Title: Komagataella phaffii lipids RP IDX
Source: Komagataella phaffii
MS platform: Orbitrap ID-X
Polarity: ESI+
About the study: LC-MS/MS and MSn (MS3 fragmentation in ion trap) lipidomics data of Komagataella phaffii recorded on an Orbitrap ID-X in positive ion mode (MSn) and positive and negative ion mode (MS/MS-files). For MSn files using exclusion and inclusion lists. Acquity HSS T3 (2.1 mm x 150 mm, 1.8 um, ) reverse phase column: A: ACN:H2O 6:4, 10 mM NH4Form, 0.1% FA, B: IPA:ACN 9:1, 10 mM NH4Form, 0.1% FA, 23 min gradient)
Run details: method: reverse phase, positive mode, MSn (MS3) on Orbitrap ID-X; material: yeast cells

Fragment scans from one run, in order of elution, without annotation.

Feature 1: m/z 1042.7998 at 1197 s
411.3610=2.9
430.6650=3.0
430.9980=12.2
431.4880=4.0
498.0840=3.6
498.8571=18.5
566.7160=8.9
567.0540=8.2
634.8691=25.8
702.8591=65.6
770.4230=3.0
770.8500=100.0
771.8000=5.2
838.8290=56.9
839.3571=8.3
874.4321=4.4
906.8311=47.2
914.4500=3.0
936.3050=3.3
940.7370=5.9
974.7610=17.3
975.0740=10.4
984.4760=4.8
994.9920=3.4
996.9380=3.4
1012.7960=3.1
1025.7770=6.5
1026.2001=6.0

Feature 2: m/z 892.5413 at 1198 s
327.1340=5.3
329.1700=5.7
373.0591=11.4
401.1290=5.4
417.0790=7.8
417.4221=5.0
445.3401=9.0
620.7270=6.1
688.1891=6.0
725.2060=4.9
727.0231=5.1
752.5160=6.1
756.6480=4.9
760.6660=5.5
771.3851=21.9
824.8850=28.1
830.3440=6.3
831.4821=11.9
831.8210=4.8
840.4131=8.0
857.4910=13.0
858.0021=9.0
858.9620=6.2
869.5210=6.1
874.8650=4.9
875.2480=29.7
875.6591=100.0
892.5390=5.4

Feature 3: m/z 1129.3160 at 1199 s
324.9550=25.4
325.9010=6.0
327.0300=18.2
341.0480=47.3
341.9570=28.7
343.0340=14.3
355.0861=82.3
356.0380=52.0
357.1140=43.3
403.0181=4.6
415.1140=6.1
429.0811=100.0
430.0650=66.7
430.6980=4.9
431.0740=69.9
503.0410=10.2
504.1461=16.8
577.1070=6.4
651.1310=5.2
960.1440=9.5
966.6030=5.1
977.6960=6.9
994.6921=18.4
1009.5210=7.2
1028.2421=11.0
1062.0410=7.6
1094.8060=7.6
1112.8490=12.7

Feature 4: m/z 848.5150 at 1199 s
89.0594=60.9
105.0697=44.6
110.8836=38.0
116.9593=43.4
133.0861=100.0
135.8816=54.1
147.9823=46.3
148.8322=54.9
170.8308=48.1
227.0910=62.6
256.1357=58.3
256.2405=64.2
487.8963=77.9
709.8282=64.8
755.3892=69.0

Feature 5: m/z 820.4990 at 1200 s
251.1721=3.3
327.0560=4.4
329.0891=11.7
431.4200=4.0
431.7290=2.8
447.3180=3.3
477.1471=8.7
477.6850=3.2
481.0610=3.2
503.0770=5.5
507.3151=5.5
521.4341=5.1
549.0580=6.4
595.4400=18.6
611.3180=3.7
616.8240=11.5
671.7241=3.7
684.0700=4.2
684.7950=18.1
685.5010=3.2
699.4960=100.0
715.3270=6.9
752.7370=18.8
767.0740=3.6
785.5010=30.0
792.6080=4.1
802.6620=8.2
803.4271=96.2

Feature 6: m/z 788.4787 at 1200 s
309.1811=4.4
313.1140=6.7
343.1641=5.2
352.9570=4.4
362.7530=5.1
430.7630=5.9
431.1071=5.5
447.8451=7.6
515.9810=6.1
516.8240=7.8
582.5910=5.9
584.0260=10.3
603.5800=7.4
623.2600=5.0
651.8331=12.9
652.6980=9.7
718.8040=4.5
719.8560=10.1
720.5330=7.5
720.8721=13.8
727.5090=4.7
742.4350=6.1
770.6320=6.3
770.9420=7.7
771.4891=100.0
771.9630=5.1
777.1370=5.0
779.8881=5.0

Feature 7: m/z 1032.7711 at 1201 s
420.7130=15.2
488.8111=7.2
514.8290=4.3
556.8250=15.5
572.7770=4.3
583.0301=5.6
624.8000=30.2
692.8181=60.3
716.5720=5.1
734.8181=7.8
760.8181=100.0
761.2241=8.7
771.1040=13.8
810.9240=3.8
827.6421=6.1
828.7510=71.1
829.1080=9.0
829.5210=4.8
862.7270=4.6
896.7391=82.9
964.6620=24.2
976.3490=4.2
992.3370=7.4
998.7160=11.3
999.4630=5.8
1010.2610=12.0
1015.7100=8.9
1016.0300=6.9

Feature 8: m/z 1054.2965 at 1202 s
139.9579=7.3
149.0447=17.0
167.0552=25.0
221.0839=30.7
222.0834=10.0
225.0432=33.0
239.0948=67.5
281.0525=14.2
281.8307=8.1
285.0090=14.4
299.0617=98.4
300.0627=28.5
355.0699=100.0
356.0710=49.5
359.0286=62.2
360.0291=26.0
362.0652=10.4
415.0367=19.2
416.0371=16.2
418.9930=8.2
419.9915=9.9
429.0880=25.9
430.0901=12.1
450.8823=9.0
464.8659=7.9
736.2197=9.1

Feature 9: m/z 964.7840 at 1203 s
352.9360=14.6
420.9950=17.8
430.7281=8.1
488.8450=10.9
556.8460=15.0
624.8871=35.7
634.8051=14.4
665.3220=5.8
691.7810=10.3
692.8510=100.0
703.0220=5.2
704.8281=7.3
759.9820=6.0
760.6161=9.5
760.9270=94.8
761.7580=5.3
762.2791=5.8
770.8700=7.5
800.8871=5.0
801.5450=9.4
828.8311=88.9
838.7730=7.6
896.6900=21.6
897.1850=5.1
904.4971=5.8
942.4270=7.7
947.6921=29.4
949.4500=8.2

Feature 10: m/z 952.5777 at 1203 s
353.0750=7.7
446.7451=13.8
471.2910=9.9
477.2271=15.4
477.6660=8.4
507.5581=9.1
511.5010=8.8
549.2811=13.3
567.2220=10.4
680.8381=9.7
727.3180=34.8
737.1110=8.6
743.2090=9.7
831.4501=25.1
831.8110=12.1
842.2680=12.2
850.5750=7.2
856.6640=14.6
884.8500=7.2
906.6461=22.5
909.1280=8.0
914.3950=9.4
917.3560=16.9
918.3400=9.7
929.4580=18.7
935.4620=100.0
935.8990=13.1
936.5830=9.7

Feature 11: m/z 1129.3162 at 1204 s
324.8911=8.5
326.0250=5.3
327.0110=17.9
328.1001=4.5
339.0250=6.1
341.0340=26.6
341.9490=10.9
342.9731=14.7
355.0681=57.8
356.1041=28.4
357.0461=18.4
368.9760=5.9
415.0321=5.4
417.0480=7.4
429.0861=100.0
430.0600=50.0
431.1050=55.1
431.5010=5.5
503.1710=12.4
504.1641=10.1
505.0800=8.8
505.3981=4.6
858.9011=5.1
918.1450=5.0
960.6470=9.4
995.0350=5.0
1062.0100=4.6
1113.1600=8.0

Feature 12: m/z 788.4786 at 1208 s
243.0261=4.2
269.1990=4.0
403.4901=4.4
430.0960=4.0
431.0740=11.4
447.9540=7.4
515.8330=5.2
516.8000=11.1
566.6401=4.2
579.4211=4.4
583.9090=8.2
584.8060=14.0
586.4161=3.9
603.7781=4.8
616.5840=6.6
651.8790=22.0
652.9440=19.5
665.2801=4.0
667.3960=4.4
718.9521=4.9
719.7360=22.5
720.8021=6.7
739.6310=5.0
741.9390=7.8
769.6180=3.9
770.8260=7.1
771.4991=100.0
771.9551=6.1

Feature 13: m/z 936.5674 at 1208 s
97.8571=38.3
105.0696=78.4
114.0637=42.1
121.8937=53.6
173.0509=65.5
225.1270=100.0
226.9521=62.5
248.2692=58.1
269.1802=62.4
370.3821=65.9
417.9119=65.9

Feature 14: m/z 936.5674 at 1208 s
274.2490=4.5
373.1711=13.0
507.0191=4.7
519.0640=3.9
523.3860=7.3
537.5380=7.1
551.3230=3.4
611.2400=4.1
637.5740=3.6
663.9200=4.4
725.2500=5.2
766.3600=4.3
800.2600=3.9
815.3780=12.0
816.9041=3.8
828.8650=4.9
837.4630=5.4
867.3470=4.5
868.7430=5.3
876.5820=6.3
883.6180=7.3
896.5310=4.8
901.0430=6.2
901.4810=4.7
901.9440=4.2
906.5580=8.1
918.9971=14.0
919.6640=100.0

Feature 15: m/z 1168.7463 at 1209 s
447.7570=14.5
505.6831=8.8
624.8950=22.4
692.7730=58.4
760.8210=81.3
761.2680=16.0
770.6720=15.9
828.6890=86.0
854.6750=8.3
888.9340=15.6
896.7031=83.4
897.0940=12.3
907.0161=9.8
930.7400=13.9
938.3880=14.3
964.1690=8.7
964.8780=100.0
990.7210=9.8
998.7401=57.9
1032.7860=65.4
1042.7760=10.2
1060.0970=7.6
1066.4590=8.9
1100.8080=18.2
1122.5491=15.7
1130.1000=8.9
1136.1270=8.2
1141.9930=13.3

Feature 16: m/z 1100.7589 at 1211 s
352.7120=6.7
362.8570=7.1
556.9260=7.5
565.8160=5.8
624.7770=8.6
625.1820=6.5
635.1620=5.7
692.8160=38.6
693.1770=8.5
760.8361=60.9
761.5781=8.6
828.8630=100.0
867.6990=10.1
878.5290=7.7
883.7290=6.7
895.7681=6.9
896.7490=64.8
897.1900=8.0
897.8410=15.4
964.4191=10.3
964.7540=85.8
969.5870=6.5
998.6910=5.5
999.0620=7.9
1000.0710=6.3
1008.6140=5.8
1066.5460=5.5
1084.2841=5.4

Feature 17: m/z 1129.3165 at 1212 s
324.7850=5.4
325.0980=12.7
325.9380=15.8
327.0540=16.3
340.9720=64.5
342.0180=19.0
342.9480=29.7
355.0280=84.5
356.0420=45.1
357.0630=38.8
415.0570=5.4
415.3840=5.9
416.1291=12.1
416.8500=5.5
429.0930=100.0
430.1211=77.8
431.0951=69.4
503.0750=17.5
503.4200=5.2
504.1601=11.8
505.1940=29.2
505.7010=5.1
578.1951=5.4
960.4610=7.9
994.2780=5.5
1062.1481=7.6
1107.5720=7.8
1113.2371=8.0

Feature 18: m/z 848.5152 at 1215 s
309.1730=3.8
311.3050=3.0
373.1310=12.5
411.0060=3.2
417.1290=4.5
429.3250=2.2
551.5370=3.0
603.4871=2.3
620.4901=3.1
621.4061=2.1
622.1700=2.6
651.1250=2.9
675.5180=2.2
699.4020=6.5
711.7830=4.8
712.7660=3.5
725.0600=2.1
727.4450=20.1
744.0590=3.0
780.9080=10.2
787.5801=5.3
831.4570=100.0
832.2491=3.8
838.8710=2.1

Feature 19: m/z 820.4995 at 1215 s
329.1501=6.7
330.1940=4.2
373.1790=4.2
375.4050=3.5
401.1280=4.1
462.9011=5.8
477.2331=6.6
480.8781=3.9
595.2380=9.0
603.5200=4.6
614.5470=6.2
616.0510=5.6
616.6840=4.9
627.3370=4.5
684.7290=27.3
686.2510=3.5
699.5220=98.9
700.4570=4.1
715.5540=6.8
743.5471=3.8
752.7371=31.5
759.5290=3.8
772.3331=5.4
785.3781=30.0
791.1810=4.3
797.4000=3.9
801.3120=6.4
803.5720=100.0

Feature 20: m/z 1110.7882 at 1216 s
362.7940=4.1
430.9630=19.1
498.8501=6.2
566.8830=11.7
568.1280=3.3
632.6900=4.8
634.5150=2.9
634.8990=29.7
685.1960=3.3
702.5190=3.8
702.8751=62.6
770.5551=6.0
770.8881=54.4
771.4360=4.1
830.6490=3.0
838.8410=100.0
903.5470=2.7
906.8120=78.3
907.3510=12.6
907.7880=6.6
974.1500=4.7
974.8151=76.5
1020.4110=2.8
1042.8530=18.9
1044.3351=2.7
1050.5880=2.8
1064.1980=3.9
1085.1660=2.8

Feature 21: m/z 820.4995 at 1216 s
89.0598=34.2
92.9092=44.9
97.8962=36.7
121.1298=42.8
123.1282=42.9
133.0857=100.0
163.0771=62.0
226.9515=97.9
332.7303=65.8
364.0620=70.4
403.9355=92.2
498.5253=75.8
639.5589=78.9

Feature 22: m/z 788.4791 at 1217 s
147.0963=52.1
147.1035=77.8
147.1114=100.0
147.1186=48.1
161.9748=36.7
226.9505=59.1
302.0789=37.8
332.2209=39.3
436.0797=37.4
610.0621=41.9

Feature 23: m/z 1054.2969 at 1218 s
126.0678=7.8
149.0445=10.6
164.7992=7.4
167.0552=23.3
197.8626=8.8
221.0842=19.7
225.0426=38.1
239.0948=65.9
240.0950=18.1
271.8139=8.5
281.0515=13.5
285.0093=19.6
295.1035=9.8
299.0616=89.7
300.0619=28.8
341.0179=13.0
344.9760=13.1
355.0699=100.0
356.0706=49.3
359.0285=71.6
360.0285=25.0
415.0370=31.7
416.0355=18.7
429.0878=18.4
430.0908=12.3
524.0981=11.5
526.5935=10.0
739.2433=10.1

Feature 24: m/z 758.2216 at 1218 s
113.1466=7.2
129.1273=9.1
167.0554=13.2
184.0733=13.8
190.8528=9.6
225.0423=12.0
226.9509=22.9
243.8412=10.9
246.8366=11.6
281.0519=18.6
291.1920=10.0
299.0616=100.0
355.0697=14.0
359.0282=61.5
390.8803=12.0
391.0553=10.7
415.0362=28.6
429.0890=22.1
502.4299=10.7
503.1068=23.5
509.0146=11.3

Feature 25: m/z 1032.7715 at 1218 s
369.3320=4.6
420.9301=9.7
430.9661=4.7
488.7630=3.9
556.7750=9.9
624.8960=34.2
692.8710=51.1
759.4900=4.9
760.8360=100.0
828.8900=50.0
829.3390=8.0
834.7390=3.7
863.4150=5.2
888.3530=6.9
896.8020=53.1
897.4060=4.3
897.8240=5.7
911.3440=7.0
930.8930=4.5
937.2390=8.6
964.3021=5.1
964.8860=19.1
980.3980=5.7
992.3630=5.0
992.7250=3.9
1009.0580=6.1
1009.9560=5.0
1015.9060=15.5

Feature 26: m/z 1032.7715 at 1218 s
104.1068=30.2
109.9395=33.0
133.1050=47.5
174.0990=46.7
186.0736=47.0
226.9516=100.0
352.8987=89.3
420.8839=65.5
451.1270=58.4
633.4430=70.8
959.2123=61.2

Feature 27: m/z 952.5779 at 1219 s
313.3600=42.2
329.3110=62.9
357.2141=22.9
359.1180=18.8
363.1050=20.9
447.2290=16.2
477.2720=36.8
503.3830=16.7
567.4400=37.4
655.2730=19.3
681.3480=15.3
725.5490=27.2
727.4140=19.9
777.0320=16.5
816.2150=15.7
816.6590=16.8
818.9380=20.4
831.6071=100.0
842.9060=13.7
860.2080=13.4
884.6570=17.5
884.9930=13.4
908.7700=16.1
917.6221=25.5
918.0920=35.1
929.7900=20.9
935.4880=99.6
935.8780=83.4

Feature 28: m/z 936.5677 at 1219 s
266.9250=4.9
321.1860=4.9
329.3200=8.2
356.1960=4.8
371.0090=5.6
401.0601=7.8
406.4030=5.9
430.6880=10.3
498.8020=4.8
593.4631=10.2
595.3470=5.9
640.5380=5.6
664.8301=6.5
762.6721=7.7
770.8901=5.4
787.6760=7.0
811.7711=6.1
815.5840=13.9
834.3741=12.6
848.3090=6.8
868.8721=10.0
898.9080=6.0
901.3771=10.4
902.2881=7.5
910.0851=5.1
919.0670=5.6
919.6310=100.0
920.8250=6.6

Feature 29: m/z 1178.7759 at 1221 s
363.2290=3.8
566.7590=7.6
634.2280=3.8
634.6100=6.5
635.0600=6.4
702.8830=34.2
770.1520=5.7
770.8691=62.9
838.8540=82.4
906.1650=6.8
906.8480=100.0
907.2740=5.0
940.9271=14.5
941.3751=8.0
974.1860=5.6
974.7540=47.1
976.3710=4.0
1007.8080=7.1
1008.1561=5.2
1008.8460=6.0
1033.6541=5.9
1042.1520=18.0
1042.7930=52.2
1055.5811=4.8
1076.9780=13.4
1110.8070=24.4
1155.9620=4.6
1161.6700=4.7

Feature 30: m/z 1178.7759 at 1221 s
116.1205=15.7
125.8549=15.2
154.0861=17.5
164.0277=21.0
179.1709=18.0
184.8602=18.9
208.2261=19.2
226.9510=60.6
228.1687=23.7
320.1561=25.0
362.9260=66.5
430.9129=100.0
471.3208=28.4
498.8998=28.3
784.9570=24.6
1050.8085=27.8

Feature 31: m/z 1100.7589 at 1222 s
416.2000=6.1
430.8760=8.1
436.8000=6.4
504.1360=6.1
556.7280=11.7
580.3160=6.4
624.8171=9.4
692.9520=44.8
743.9100=9.6
750.5080=7.6
755.8750=7.9
760.8070=75.8
828.7820=100.0
829.8730=8.2
863.0101=17.6
873.6920=5.7
896.7800=80.2
906.8000=7.4
914.5630=9.1
929.5400=8.9
964.8021=45.8
998.7850=30.0
1032.7230=9.9
1033.0560=20.2
1056.0330=8.8
1082.5531=11.1
1083.4950=8.6
1084.3040=11.3

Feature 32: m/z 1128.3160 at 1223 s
111.9754=5.0
121.0297=5.0
129.0416=6.3
149.0445=14.3
167.0548=20.5
221.0840=25.1
222.0846=7.7
225.0427=33.9
239.0947=71.7
281.0505=11.6
285.0076=15.7
299.0613=79.2
300.0619=26.6
320.9908=8.9
355.0696=100.0
356.0703=29.2
359.0281=68.3
360.0284=27.1
415.0364=15.7
416.0360=10.8
418.9970=8.4
429.0886=36.6
430.0888=17.5
484.1478=8.6
800.2496=10.7

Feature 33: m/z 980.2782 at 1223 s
113.0183=6.5
116.9954=6.3
125.0907=6.5
149.0450=15.2
151.9212=7.8
167.0556=20.5
191.0909=10.6
221.0842=26.7
224.9170=9.1
225.0424=34.3
239.0947=51.5
281.0512=17.8
299.0618=100.0
316.1179=9.5
320.1753=9.7
341.0183=10.9
352.9792=9.6
355.0699=80.7
359.0284=98.1
368.8692=10.8
407.2693=9.0
415.0363=36.5
429.0890=47.6
503.1046=14.2
603.1624=13.0
689.2900=11.0
760.0894=13.3
928.4150=11.4

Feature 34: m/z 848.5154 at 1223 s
251.0540=4.6
309.3420=4.4
329.1630=5.0
343.3910=3.1
373.1731=11.0
440.8580=3.0
441.3230=2.9
459.1530=3.8
503.2921=4.0
595.3541=3.2
681.4620=3.3
699.3430=4.6
712.3160=7.1
713.1031=4.6
727.4481=21.4
727.7570=2.8
743.5100=2.9
759.6790=3.4
761.4951=4.1
802.0101=4.8
813.4920=4.7
826.1170=3.9
830.7191=7.3
831.0830=12.1
831.5421=100.0
831.9630=5.7
832.3521=6.4
833.1980=4.7

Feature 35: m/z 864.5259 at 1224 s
275.2070=4.4
329.3011=11.6
401.2050=12.9
419.7020=3.9
457.0070=3.3
477.2750=5.6
489.1960=7.1
503.1501=4.0
505.8241=5.1
521.3060=4.0
636.5260=3.5
639.5970=10.1
642.9740=3.9
659.8641=4.9
728.7370=3.8
741.2270=5.9
743.5590=61.5
762.7710=3.3
798.2271=3.4
804.9540=4.1
818.4320=7.9
818.7571=3.4
821.1940=5.4
829.4810=20.6
832.9080=3.4
841.2861=6.3
847.5140=100.0
848.3720=6.7

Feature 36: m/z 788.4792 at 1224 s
86.9525=16.1
99.1143=20.2
100.1038=19.0
101.0775=22.8
105.0698=26.4
106.0610=20.0
147.0958=34.7
147.1035=68.1
147.1118=100.0
147.1190=45.0
150.0151=25.9
153.8749=25.5
170.1808=26.0
189.0436=27.2
194.8279=27.7
206.2613=35.3
343.7670=33.2
393.6629=33.5
700.7997=38.6

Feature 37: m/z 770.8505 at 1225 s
226.9121=5.2
294.9510=2.6
362.8800=19.0
430.9200=54.9
431.4340=2.1
498.5070=2.7
498.8880=68.0
499.7350=2.3
566.4661=2.8
566.9050=61.5
567.6451=3.9
633.9531=2.1
634.8590=100.0
635.8171=4.7
702.8710=65.5
703.5020=4.5
704.0390=4.7
709.0750=3.2
753.5081=4.2

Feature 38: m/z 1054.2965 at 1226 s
110.1496=3.3
122.1214=4.1
149.0386=5.2
149.0448=11.1
155.0384=4.4
167.0549=13.9
209.1199=5.2
221.0838=17.0
225.0426=21.4
239.0945=36.1
255.8867=6.2
281.0509=12.0
285.0091=10.2
299.0614=70.6
344.9770=6.6
355.0697=100.0
359.0281=37.5
415.0361=26.6
418.9964=7.2
429.0884=15.6
568.0328=6.6

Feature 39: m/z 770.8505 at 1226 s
90.9766=3.2
158.9640=8.3
204.1551=3.5
226.9512=100.0
235.2436=3.5
279.3051=4.6
294.9384=15.7
362.9258=30.5
382.2477=3.7
430.9129=12.1

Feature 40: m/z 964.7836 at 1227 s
373.1670=4.2
420.8590=10.3
430.8311=5.2
488.9211=13.7
556.9570=14.1
566.8630=7.0
610.0780=5.8
624.8671=38.8
682.2140=5.1
691.8110=4.2
692.4050=5.5
692.8470=93.1
700.9670=4.3
702.9070=10.9
760.8120=100.0
770.8851=6.8
818.5760=4.1
828.8710=93.9
838.7160=5.5
870.7730=4.9
896.2560=5.5
896.7890=22.5
897.5240=6.0
916.1100=7.0
923.7020=4.5
925.0831=4.3
943.2090=6.4
947.6180=34.1

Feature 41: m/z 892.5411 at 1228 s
266.9930=9.4
267.3250=6.2
373.3140=21.3
415.4340=11.1
417.0861=5.7
433.0850=5.5
463.3060=9.2
465.4261=4.8
529.2881=5.5
618.8450=5.0
637.3561=8.0
707.5160=4.8
743.4140=5.8
756.6790=6.2
771.4910=23.8
790.7200=5.1
811.3671=5.3
813.1950=5.5
825.0140=8.3
832.5020=12.9
857.5530=9.0
858.3270=7.8
862.2610=6.1
869.7141=18.2
874.9371=9.2
875.6210=100.0
876.1270=11.3
876.4710=10.9

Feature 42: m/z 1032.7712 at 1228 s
420.7860=6.9
430.8000=5.3
480.8260=3.7
556.7510=6.2
566.6700=6.9
624.7921=35.3
692.8981=46.9
693.4330=8.7
760.0940=4.6
760.7781=100.0
761.1380=9.9
762.1210=3.6
771.0420=3.7
802.5250=4.0
828.7980=49.9
829.1760=9.2
863.1930=5.5
885.8600=4.1
886.8550=6.1
896.8340=66.5
918.7090=5.2
940.8600=4.2
964.7500=8.9
998.8680=3.0
999.8801=5.3
1001.0660=3.6
1009.4250=11.4
1015.6740=6.5

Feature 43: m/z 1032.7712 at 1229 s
107.1463=21.4
113.9827=23.5
132.8697=27.4
147.0409=35.7
173.9108=35.1
198.0092=32.8
226.9517=86.5
248.2607=33.3
352.8970=77.0
410.0535=40.3
420.8862=100.0
465.7266=36.4

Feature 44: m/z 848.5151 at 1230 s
328.0471=3.1
357.1800=2.3
373.3060=9.0
441.3800=3.3
462.3550=2.3
485.2241=2.5
490.0871=2.5
577.2391=4.7
593.3340=2.2
617.9840=2.3
637.3990=5.7
681.5101=2.9
683.3650=4.6
699.3661=2.2
712.2820=3.8
712.9050=4.2
717.1031=2.5
727.5670=17.1
727.9720=2.3
743.4321=3.2
760.4060=2.4
811.4301=2.9
813.4111=4.0
823.0121=2.9
830.4120=2.5
830.9191=10.3
831.6151=100.0
832.6971=4.8

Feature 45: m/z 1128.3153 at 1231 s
149.0445=17.2
161.0067=7.4
167.0549=28.8
217.7603=7.5
221.0842=28.3
225.0423=44.5
226.0418=8.4
239.0945=78.5
240.0952=17.3
259.0117=7.4
281.0513=10.0
283.3199=8.5
285.0103=17.4
299.0612=87.8
300.0627=28.4
355.0694=100.0
356.0697=48.0
359.0281=77.4
360.0290=40.8
415.0357=19.5
416.0363=10.5
429.0881=44.7
430.0899=20.4
466.4710=9.9
506.5025=9.0
621.4541=8.9
803.8033=9.3
953.4248=9.7

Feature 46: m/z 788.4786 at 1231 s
265.2030=4.3
269.0800=7.8
339.1970=2.9
343.1080=3.5
357.0881=3.1
429.0621=4.8
431.2701=2.9
447.1420=5.4
448.7950=5.6
489.2671=5.4
514.8370=3.2
516.1451=4.6
516.9111=5.2
583.7470=5.9
584.2170=3.7
584.9291=8.7
651.7781=15.2
652.9510=6.9
703.7021=3.0
719.8410=10.4
721.0131=3.5
728.5731=4.6
741.6670=3.5
753.5250=3.9
766.0950=3.4
770.9500=3.7
771.5021=100.0
772.6050=3.7

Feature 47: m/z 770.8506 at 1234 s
226.9640=7.7
362.8200=25.0
430.9200=57.4
497.8280=3.0
498.5070=3.3
498.8611=77.5
566.3620=2.0
566.9171=72.1
567.7750=2.3
634.0520=8.4
634.4821=2.1
634.9230=100.0
635.3521=2.1
635.7661=2.9
701.9420=3.9
702.4481=5.7
702.9500=74.0
703.8030=2.9
704.8040=2.2
752.9660=2.3

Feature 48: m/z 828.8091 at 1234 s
352.8540=9.0
363.0920=3.3
420.7600=10.7
430.7880=5.6
431.1620=2.2
488.8521=15.9
498.7080=2.1
555.0790=3.1
556.8690=29.4
566.7850=6.1
623.6501=2.8
624.8430=44.4
689.2020=3.2
692.3550=2.4
692.8450=100.0
693.9210=4.6
702.9041=3.9
724.6240=2.1
760.8090=51.9
793.6631=2.7
805.9930=2.5
811.6531=6.6

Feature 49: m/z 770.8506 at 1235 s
96.9961=2.1
105.9723=2.1
120.1024=2.3
137.0537=2.5
149.8684=3.3
150.0297=2.7
158.9639=8.0
216.1633=2.9
226.9510=100.0
294.9386=6.8
347.7056=3.5
362.9256=40.3
430.9139=10.9
468.8186=3.5
683.8359=4.1

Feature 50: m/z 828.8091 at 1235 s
128.8320=12.0
150.8758=17.4
172.0154=14.8
172.1259=17.5
216.9229=51.6
226.9513=100.0
279.8427=21.2
318.0518=17.0
352.8976=31.4
361.7655=18.1
420.8861=24.1
435.4408=23.1
575.0410=22.1
770.1171=21.4
794.4291=22.3

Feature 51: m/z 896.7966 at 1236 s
420.7900=9.9
421.2801=3.1
430.8600=4.9
488.8190=12.8
489.3571=3.3
498.9980=4.9
556.7671=28.0
623.3351=6.5
624.2690=3.9
624.8310=52.5
625.8490=9.2
634.8301=3.8
691.6950=3.1
692.2791=4.3
692.7950=70.7
693.1940=10.3
693.7770=5.5
736.1481=3.7
760.8690=100.0
770.8370=9.5
828.7130=31.2
829.3470=6.7
830.1440=2.8
861.8660=4.0
870.4650=3.3
873.2991=3.0
879.0710=5.0
879.6070=6.1
